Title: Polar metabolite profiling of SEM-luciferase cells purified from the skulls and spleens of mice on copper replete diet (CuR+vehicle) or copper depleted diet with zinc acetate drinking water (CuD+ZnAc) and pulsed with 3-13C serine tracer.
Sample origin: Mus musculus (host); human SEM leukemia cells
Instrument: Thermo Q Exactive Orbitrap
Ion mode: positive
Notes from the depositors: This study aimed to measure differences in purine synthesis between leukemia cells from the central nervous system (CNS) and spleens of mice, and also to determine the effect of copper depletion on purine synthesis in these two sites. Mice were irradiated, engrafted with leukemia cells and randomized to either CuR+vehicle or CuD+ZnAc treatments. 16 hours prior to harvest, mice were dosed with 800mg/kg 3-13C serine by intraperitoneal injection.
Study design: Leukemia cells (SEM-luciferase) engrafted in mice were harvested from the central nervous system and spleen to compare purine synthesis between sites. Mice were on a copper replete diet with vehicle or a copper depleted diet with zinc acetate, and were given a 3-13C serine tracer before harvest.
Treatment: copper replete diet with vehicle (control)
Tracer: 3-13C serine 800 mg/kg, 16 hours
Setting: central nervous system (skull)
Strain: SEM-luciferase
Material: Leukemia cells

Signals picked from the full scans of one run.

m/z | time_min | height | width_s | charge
98.096 | 7.91 | 3.2e5 | 18 | -
544.140 | 7.91 | 3.0e5 | 9 | -
338.071 | 7.91 | 2.7e5 | 11 | -
227.180 | 7.91 | 2.2e5 | 16 | -
138.091 | 7.91 | 2.0e5 | 9 | -
526.106 | 7.91 | 2.0e5 | 5 | -
229.195 | 7.93 | 4.6e5 | 22 | -
98.984 | 7.93 | 4.4e5 | 7 | -
488.205 | 7.93 | 3.9e5 | 9 | -
97.027 | 7.93 | 3.2e5 | 18 | -
344.212 | 7.93 | 2.9e5 | 10 | -
225.087 | 7.93 | 2.8e5 | 11 | -
812.582 | 7.93 | 2.7e5 | 9 | -
372.026 | 7.93 | 2.3e5 | 7 | -
142.122 | 7.93 | 2.0e5 | 8 | -
184.180 | 7.95 | 6.6e5 | 19 | -
178.058 | 7.95 | 3.8e5 | 16 | -
200.164 | 7.95 | 3.2e5 | 9 | -
400.232 | 7.95 | 3.1e5 | 18 | -
139.050 | 7.95 | 2.6e5 | 8 | -
286.141 | 7.95 | 2.6e5 | 11 | -
577.380 | 7.95 | 2.2e5 | 9 | -
533.354 | 7.95 | 1.8e5 | 9 | -
605.138 | 7.97 | 5.2e5 | 10 | 1
90.078 | 7.97 | 2.0e5 | 7 | -
157.169 | 7.97 | 1.8e5 | 9 | -
315.068 | 7.99 | 1.1e6 | 13 | -
398.088 | 7.99 | 7.5e5 | 11 | -
559.124 | 7.99 | 6.4e5 | 8 | -
702.097 | 7.99 | 6.2e5 | 10 | 1
352.304 | 7.99 | 5.9e5 | 27 | -
367.047 | 7.99 | 5.6e5 | 22 | -
146.092 | 7.99 | 5.2e5 | 13 | -
111.055 | 7.99 | 5.2e5 | 40 | -
285.084 | 7.99 | 3.5e5 | 8 | -
627.121 | 7.99 | 2.8e5 | 6 | -
461.332 | 7.99 | 2.8e5 | 16 | -
174.075 | 7.99 | 2.3e5 | 10 | -
297.123 | 7.99 | 2.1e5 | 8 | -
723.479 | 7.99 | 2.1e5 | 9 | -
